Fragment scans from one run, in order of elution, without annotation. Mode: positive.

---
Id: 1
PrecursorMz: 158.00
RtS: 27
peaks:
  97.0081: 25
  102.0916: 6
  106.9921: 40
  111.9686: 29
  125.0025: 100
  129.9790: 12

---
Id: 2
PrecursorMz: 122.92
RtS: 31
peaks:
  79.0184: 5
  82.0143: 19
  95.0496: 12
  100.0247: 100
  118.0351: 35

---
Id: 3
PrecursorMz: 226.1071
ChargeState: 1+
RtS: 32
peaks:
  83.0493: 3
  87.0443: 3
  94.0651: 3
  96.0449: 6
  101.0600: 20
  108.0447: 12
  126.0550: 40
  140.0340: 13
  161.9918: 4
  208.0955: 5
  226.1057: 100

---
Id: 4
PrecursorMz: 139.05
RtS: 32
peaks:
  93.0451: 8
  95.0608: 13
  121.0397: 63
  139.0501: 100

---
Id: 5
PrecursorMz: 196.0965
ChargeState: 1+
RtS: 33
peaks:
  83.0497: 2
  96.0448: 46
  101.0601: 27
  172.9533: 3
  196.0966: 100

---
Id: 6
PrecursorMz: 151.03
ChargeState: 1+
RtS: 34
peaks:
  82.0143: 9
  86.9931: 10
  100.0247: 38
  105.0036: 20
  110.0088: 14
  118.0351: 12
  128.0193: 100
  146.0297: 16

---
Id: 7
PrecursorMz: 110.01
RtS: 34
peaks:
  82.0143: 11
  86.9932: 39
  87.0044: 13
  100.0247: 56
  105.0036: 100

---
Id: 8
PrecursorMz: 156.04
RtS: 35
peaks:
  95.0608: 6
  110.0716: 100
  130.0628: 7
  156.0420: 89

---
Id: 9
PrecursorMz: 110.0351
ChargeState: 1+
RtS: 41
peaks:
  82.0143: 8
  86.9932: 36
  87.0045: 31
  96.0097: 4
  100.0247: 53
  105.0036: 100
  110.0352: 30

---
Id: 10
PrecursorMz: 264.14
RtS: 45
peaks:
  86.0969: 6
  182.1175: 8
  200.1279: 49
  218.1385: 26
  228.1228: 50
  246.1333: 100

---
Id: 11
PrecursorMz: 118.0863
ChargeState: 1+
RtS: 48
peaks:
  76.9335: 3
  90.0918: 16
  94.9438: 1
  100.0247: 1
  100.0760: 18
  101.0601: 1
  118.0864: 100

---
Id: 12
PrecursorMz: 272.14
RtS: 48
peaks:
  166.0974: 14
  212.1028: 100
  229.1290: 15

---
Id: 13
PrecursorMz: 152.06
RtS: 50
peaks:
  84.0813: 1
  89.0604: 6
  90.0635: 11
  96.0531: 1
  107.9600: 8
  114.9709: 6
  124.0477: 7
  128.9864: 32
  129.0203: 5
  134.0602: 4
  135.0293: 3
  135.0440: 4
  152.0566: 100

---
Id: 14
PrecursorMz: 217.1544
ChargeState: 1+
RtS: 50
peaks:
  84.0813: 25
  86.0970: 5
  100.0758: 3
  112.0761: 21
  116.0708: 12
  118.0864: 49
  129.1021: 13
  130.0496: 8
  130.0871: 7
  147.1126: 8
  154.1225: 25
  171.1492: 36
  189.0609: 3
  217.1537: 100

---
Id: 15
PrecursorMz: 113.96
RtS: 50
peaks:
  79.0549: 5
  86.0606: 4
  90.9481: 100
  108.9585: 18
  113.9639: 31

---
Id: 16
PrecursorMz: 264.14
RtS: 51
peaks:
  86.0969: 6
  182.1176: 5
  200.1281: 42
  218.1386: 20
  228.1229: 42
  246.1333: 100

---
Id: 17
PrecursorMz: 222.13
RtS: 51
peaks:
  88.0761: 5
  116.0708: 100
  160.0967: 26
  194.1385: 7
  204.1230: 10
  222.1327: 4

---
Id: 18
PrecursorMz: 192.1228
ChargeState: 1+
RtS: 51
peaks:
  85.0653: 3
  86.0606: 59
  88.0397: 18
  103.0759: 8
  128.1071: 10
  130.0863: 55
  146.0269: 15
  156.1017: 21
  174.1125: 57
  192.1229: 100

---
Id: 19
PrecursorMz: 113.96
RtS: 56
peaks:
  90.9481: 100
  108.9585: 20
  113.9639: 27

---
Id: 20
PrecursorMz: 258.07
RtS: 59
peaks:
  86.0972: 29
  131.0628: 23
  164.0231: 29
  187.9660: 27
  198.0880: 57
  212.1280: 100
  218.0701: 54

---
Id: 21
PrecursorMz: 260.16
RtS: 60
peaks:
  83.0609: 5
  84.0449: 8
  86.0969: 27
  129.0660: 7
  132.1019: 14
  143.1177: 28
  147.1130: 7
  157.1329: 10
  171.1125: 15
  197.1283: 48
  214.1424: 11
  225.1233: 6
  242.1496: 100
  243.1337: 49

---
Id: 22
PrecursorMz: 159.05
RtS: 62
peaks:
  88.9689: 14
  90.9482: 16
  107.9507: 19
  113.1076: 23
  114.9717: 32
  125.9611: 24
  128.9508: 100
  130.9822: 7
  135.9453: 59
  146.9612: 63
  153.9558: 43

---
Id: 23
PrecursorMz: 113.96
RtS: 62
peaks:
  90.9482: 100
  108.9586: 19
  113.9639: 30

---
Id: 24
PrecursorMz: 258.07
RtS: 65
peaks:
  76.9514: 12
  79.0861: 12
  158.0446: 61
  164.0234: 27
  175.9415: 14
  184.0953: 13
  188.9844: 16
  194.0809: 16
  198.0890: 18
  218.0701: 100
  236.0810: 50
  237.7819: 12

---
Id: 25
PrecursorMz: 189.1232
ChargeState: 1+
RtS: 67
peaks:
  75.0559: 13
  86.0970: 63
  132.1020: 63
  143.1179: 100
  165.9816: 5
  189.1228: 8

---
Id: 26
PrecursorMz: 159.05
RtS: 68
peaks:
  88.9690: 13
  90.9482: 16
  107.9507: 17
  113.1077: 5
  114.9717: 31
  125.9611: 22
  128.9509: 100
  130.9822: 4
  135.9453: 57
  146.9613: 60
  153.9558: 40

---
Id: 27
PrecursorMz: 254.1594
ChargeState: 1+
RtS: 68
peaks:
  87.0447: 14
  103.0393: 13
  163.0963: 46
  191.0915: 21
  209.1019: 100
  254.1589: 11

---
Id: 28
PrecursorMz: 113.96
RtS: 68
peaks:
  79.0548: 5
  90.9481: 100
  96.0812: 5
  108.9585: 19
  113.9639: 29

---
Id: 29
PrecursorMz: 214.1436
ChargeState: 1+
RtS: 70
peaks:
  114.0552: 100
  128.0707: 22
  168.1382: 6
  214.1435: 36

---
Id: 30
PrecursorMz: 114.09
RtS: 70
peaks:
  90.9482: 100
  108.9585: 22
  114.0916: 82

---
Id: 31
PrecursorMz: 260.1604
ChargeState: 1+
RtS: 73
peaks:
  86.0969: 26
  132.1015: 11
  143.1178: 100
  171.1126: 42
  197.1292: 8
  214.1081: 6
  214.1429: 12
  242.1504: 16
  243.1340: 10

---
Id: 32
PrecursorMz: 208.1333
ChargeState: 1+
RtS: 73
peaks:
  101.0600: 10
  108.0811: 29
  146.0598: 23
  184.9690: 4
  208.1331: 100

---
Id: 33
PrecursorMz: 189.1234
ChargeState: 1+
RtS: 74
peaks:
  86.0970: 75
  132.1019: 100
  143.1178: 73
  165.9812: 14
  189.1237: 12

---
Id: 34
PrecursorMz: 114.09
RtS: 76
peaks:
  79.0548: 6
  90.9482: 100
  108.9586: 19
  114.0916: 85

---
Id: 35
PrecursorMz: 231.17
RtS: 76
peaks:
  86.0970: 100
  129.1022: 6
  231.1701: 15

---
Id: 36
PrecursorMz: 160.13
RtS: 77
peaks:
  90.9481: 10
  100.0761: 5
  101.0600: 15
  113.9639: 100
  131.9742: 45
  141.9586: 9
  160.1331: 62

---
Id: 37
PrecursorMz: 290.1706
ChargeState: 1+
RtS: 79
peaks:
  86.0606: 8
  86.0969: 38
  113.0716: 8
  131.0813: 55
  132.1018: 67
  159.0762: 100
  173.1283: 6
  175.9509: 4
  215.1405: 5
  233.1502: 6
  254.1500: 5
  272.1616: 28

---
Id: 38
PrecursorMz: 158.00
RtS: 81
peaks:
  78.9976: 5
  97.0080: 25
  106.9922: 40
  111.9686: 13
  112.0760: 17
  125.0026: 100
  129.9789: 8
  156.0032: 6

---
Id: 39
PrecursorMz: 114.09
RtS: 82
peaks:
  79.0548: 4
  90.9481: 100
  96.0810: 4
  108.9585: 20
  114.0915: 88

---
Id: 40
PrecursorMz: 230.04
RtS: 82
peaks:
  166.0863: 4
  166.1223: 4
  184.0980: 5
  184.1327: 18
  194.1178: 6
  230.0419: 100

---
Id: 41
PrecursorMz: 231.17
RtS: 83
peaks:
  86.0969: 100
  231.1700: 11

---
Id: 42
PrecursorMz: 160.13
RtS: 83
peaks:
  90.9481: 9
  101.0600: 10
  113.9639: 100
  131.9742: 44
  141.9585: 9
  160.1330: 46

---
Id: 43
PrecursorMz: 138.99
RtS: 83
peaks:
  79.9497: 11
  93.0706: 9
  95.0500: 7
  97.0653: 4
  97.9602: 7
  113.9637: 14
  115.9703: 100
  116.9721: 18
  117.0577: 7
  121.0290: 10
  128.9510: 9
  131.9747: 7

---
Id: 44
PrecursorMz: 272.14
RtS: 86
peaks:
  166.0974: 14
  212.1028: 100
  229.1296: 10

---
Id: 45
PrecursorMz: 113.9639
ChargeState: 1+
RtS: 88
peaks:
  79.0548: 5
  90.9482: 100
  96.0811: 5
  108.9585: 19
  113.9639: 30

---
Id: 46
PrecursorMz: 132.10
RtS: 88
peaks:
  86.0969: 100
  90.9481: 10
  113.9639: 16
  132.1019: 10

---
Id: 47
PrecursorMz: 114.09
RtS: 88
peaks:
  79.0548: 5
  90.9482: 96
  96.0812: 4
  108.9586: 21
  114.0916: 100

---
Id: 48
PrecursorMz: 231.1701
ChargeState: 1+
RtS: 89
peaks:
  86.0970: 100
  231.1703: 12

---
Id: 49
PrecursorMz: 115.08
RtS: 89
peaks:
  87.0444: 4
  90.9482: 13
  91.9486: 13
  97.0652: 100

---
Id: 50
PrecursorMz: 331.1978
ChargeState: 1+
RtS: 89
peaks:
  86.0970: 40
  98.9901: 5
  132.1020: 33
  169.0968: 11
  182.0929: 5
  183.0767: 8
  186.1238: 100
  199.0171: 6
  200.1032: 10
  214.1187: 40
  251.0685: 9
  264.0309: 5
  313.1862: 22
  314.1705: 5

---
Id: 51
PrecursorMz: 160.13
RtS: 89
peaks:
  90.9482: 11
  101.0602: 7
  113.9639: 100
  131.9743: 46
  141.9585: 8
  160.1331: 34

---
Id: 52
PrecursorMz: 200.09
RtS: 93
peaks:
  114.9716: 18
  123.0442: 9
  128.9509: 62
  135.9451: 18
  137.0597: 18
  146.9613: 33
  153.9562: 11
  158.9613: 47
  165.0546: 71
  176.9716: 19
  182.0812: 19
  183.0651: 100
  194.9435: 30
  200.0910: 32

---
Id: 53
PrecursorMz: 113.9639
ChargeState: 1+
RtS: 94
peaks:
  79.0548: 5
  90.9482: 100
  108.9585: 19
  113.9639: 29

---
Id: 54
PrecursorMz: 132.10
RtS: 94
peaks:
  86.0970: 100
  90.9482: 10
  113.9639: 20
  132.1019: 8

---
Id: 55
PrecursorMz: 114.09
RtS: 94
peaks:
  79.0549: 4
  90.9482: 100
  108.9585: 22
  114.0916: 87

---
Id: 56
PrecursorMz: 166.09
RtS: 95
peaks:
  120.0809: 100
  137.9870: 5
  142.9670: 47
  166.0862: 10

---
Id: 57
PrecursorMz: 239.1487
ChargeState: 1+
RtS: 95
peaks:
  89.0602: 100
  133.0860: 62
  151.0965: 6
  177.1121: 7
  195.1225: 4
  239.1487: 20

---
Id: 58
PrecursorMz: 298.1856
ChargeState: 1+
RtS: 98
peaks:
  89.0599: 6
  103.0394: 18
  121.0863: 6
  131.0701: 5
  133.0862: 13
  147.0648: 6
  207.1227: 25
  235.1176: 22
  253.1279: 100
  298.1859: 20

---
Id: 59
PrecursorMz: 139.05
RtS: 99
peaks:
  79.9495: 14
  91.0232: 5
  97.9597: 5
  104.0311: 10
  113.0361: 16
  113.9639: 15
  115.9703: 100
  116.9723: 15
  121.0285: 7
  126.0439: 35
  131.9744: 6
  135.0494: 6
  139.0514: 25

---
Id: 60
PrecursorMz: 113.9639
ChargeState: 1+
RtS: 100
peaks:
  79.0549: 4
  90.9481: 100
  108.9585: 21
  113.9639: 30

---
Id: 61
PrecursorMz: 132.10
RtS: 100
peaks:
  86.0969: 100
  90.9481: 14
  113.9639: 24
  122.0190: 4
  132.1019: 8

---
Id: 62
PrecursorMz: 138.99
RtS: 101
peaks:
  79.9496: 12
  91.0234: 8
  97.0652: 6
  104.0310: 10
  113.0361: 22
  113.9639: 17
  115.9702: 100
  116.9717: 13
  121.0288: 9
  121.0394: 6
  126.0438: 47

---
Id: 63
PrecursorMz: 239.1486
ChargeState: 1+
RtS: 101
peaks:
  89.0602: 100
  133.0859: 63
  151.0961: 4
  177.1122: 7
  239.1485: 16

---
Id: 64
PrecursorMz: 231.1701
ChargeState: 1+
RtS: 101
peaks:
  86.0969: 100
  118.0865: 4
  132.1019: 13
  185.1647: 12
  231.1700: 26

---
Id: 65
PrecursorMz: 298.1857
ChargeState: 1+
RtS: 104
peaks:
  87.0446: 5
  89.0602: 4
  103.0393: 20
  121.0860: 7
  131.0703: 5
  133.0857: 13
  207.1226: 26
  235.1171: 20
  253.1277: 100
  298.1859: 26

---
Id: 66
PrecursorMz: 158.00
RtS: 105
peaks:
  78.9976: 5
  97.0080: 30
  106.9922: 47
  111.9686: 17
  125.0026: 100
  129.9787: 8

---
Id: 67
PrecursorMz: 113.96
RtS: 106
peaks:
  79.0548: 4
  90.9482: 100
  96.0811: 5
  108.9586: 20
  113.9639: 32

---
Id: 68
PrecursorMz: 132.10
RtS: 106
peaks:
  86.0969: 100
  90.9481: 16
  113.9639: 27
  122.0195: 6
  132.1018: 9

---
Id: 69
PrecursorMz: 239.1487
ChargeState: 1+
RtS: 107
peaks:
  89.0602: 100
  133.0859: 57
  151.0965: 4
  177.1119: 8
  239.1486: 19

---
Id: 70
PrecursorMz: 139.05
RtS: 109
peaks:
  79.9494: 11
  91.0230: 11
  104.0310: 12
  113.0362: 32
  113.9639: 16
  115.9702: 100
  116.9719: 11
  117.0390: 6
  119.0018: 8
  121.0285: 7
  126.0438: 62
  139.0513: 46

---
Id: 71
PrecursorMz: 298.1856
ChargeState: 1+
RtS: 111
peaks:
  89.0603: 6
  103.0393: 15
  121.0863: 6
  131.0706: 6
  133.0860: 14
  147.0648: 4
  207.1225: 24
  235.1169: 17
  253.1277: 100
  298.1861: 20

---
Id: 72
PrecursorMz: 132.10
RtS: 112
peaks:
  86.0970: 100
  90.9481: 20
  108.9587: 4
  113.9639: 35
  122.0196: 8
  132.1019: 6

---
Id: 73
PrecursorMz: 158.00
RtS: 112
peaks:
  78.9976: 6
  97.0080: 28
  106.9922: 40
  111.9687: 15
  125.0026: 100
  129.9790: 5
  140.1069: 5

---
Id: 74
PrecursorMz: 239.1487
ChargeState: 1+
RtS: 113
peaks:
  89.0602: 100
  133.0859: 67
  151.0964: 6
  177.1122: 6
  195.1224: 4
  239.1487: 19

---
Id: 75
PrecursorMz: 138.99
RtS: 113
peaks:
  79.9495: 14
  91.0233: 11
  93.0704: 6
  104.0312: 14
  113.0362: 32
  113.9640: 12
  115.9703: 100
  116.9720: 15
  117.0385: 12
  119.0019: 5
  121.0284: 8
  126.0439: 66

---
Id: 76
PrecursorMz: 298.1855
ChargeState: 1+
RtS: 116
peaks:
  89.0602: 6
  103.0393: 17
  121.0861: 8
  131.0703: 6
  133.0860: 14
  147.0650: 5
  207.1225: 27
  235.1174: 19
  253.1279: 100
  298.1856: 18

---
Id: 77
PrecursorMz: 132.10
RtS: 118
peaks:
  86.0969: 100
  90.9037: 4
  90.9481: 23
  99.0034: 5
  108.9584: 5
  113.9639: 37
  122.0194: 10
  132.1019: 9

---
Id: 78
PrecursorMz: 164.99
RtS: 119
peaks:
  82.9424: 5
  116.9662: 7
  118.9632: 19
  119.0494: 6
  123.0442: 5
  139.9823: 4
  141.9786: 100
  147.0440: 22

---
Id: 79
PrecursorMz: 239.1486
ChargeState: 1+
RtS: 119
peaks:
  89.0602: 100
  133.0860: 63
  151.0962: 6
  177.1119: 7
  239.1487: 19

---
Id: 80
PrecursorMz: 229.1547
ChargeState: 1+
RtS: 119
peaks:
  86.0969: 41
  116.0708: 100
  229.1550: 29

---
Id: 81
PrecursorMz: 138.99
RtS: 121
peaks:
  79.9494: 10
  111.0442: 7
  113.9639: 12
  115.9702: 100
  116.9720: 9
  121.0287: 6
  131.9744: 6

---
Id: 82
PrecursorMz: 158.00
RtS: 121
peaks:
  78.9979: 5
  97.0080: 25
  102.0921: 4
  106.9922: 42
  111.9686: 13
  125.0026: 100
  129.9791: 8
  140.1068: 11

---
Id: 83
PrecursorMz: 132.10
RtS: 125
peaks:
  86.0970: 100
  90.9037: 5
  90.9481: 29
  108.9587: 7
  113.9639: 49
  122.0195: 12
  132.1021: 13

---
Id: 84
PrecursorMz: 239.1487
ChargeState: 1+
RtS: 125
peaks:
  89.0602: 100
  133.0860: 61
  151.0964: 6
  177.1119: 8
  195.1229: 5
  239.1489: 19

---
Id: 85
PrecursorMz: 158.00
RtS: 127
peaks:
  78.9976: 5
  97.0081: 26
  106.9923: 44
  111.9687: 11
  125.0026: 100
  129.9785: 6

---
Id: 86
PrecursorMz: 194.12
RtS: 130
peaks:
  81.9451: 2
  135.0445: 22
  141.9702: 3
  142.9782: 11
  149.0594: 2
  170.9729: 32
  188.9241: 5
  194.1174: 100

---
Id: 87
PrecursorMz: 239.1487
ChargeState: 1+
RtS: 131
peaks:
  89.0602: 100
  133.0859: 67
  151.0964: 6
  177.1115: 7
  195.1224: 5
  239.1497: 20

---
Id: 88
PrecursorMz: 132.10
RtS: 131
peaks:
  86.0969: 100
  90.9482: 33
  99.0036: 4
  108.9587: 5
  113.9639: 55
  122.0194: 13
  132.1021: 12

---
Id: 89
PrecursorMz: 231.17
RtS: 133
peaks:
  81.0710: 3
  86.0969: 54
  99.0810: 4
  129.1023: 7
  132.1021: 63
  139.1116: 4
  146.1341: 3
  185.1648: 19
  231.1701: 100

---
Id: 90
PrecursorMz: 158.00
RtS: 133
peaks:
  78.9976: 5
  97.0080: 26
  106.9923: 41
  111.9686: 10
  125.0026: 100
  129.9790: 4

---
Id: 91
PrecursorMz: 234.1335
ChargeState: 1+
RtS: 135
peaks:
  90.0554: 100
  99.0808: 10
  104.0710: 14
  109.0650: 7
  116.0344: 10
  138.0914: 8
  198.1123: 51
  216.1227: 60
  234.1332: 87

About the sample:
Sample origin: Homo sapiens
MS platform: Q Exactive
Run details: method: Q Exactive; material: feces
Project: AMG SeedGrant
Keywords: fecal, American gut, uk gut
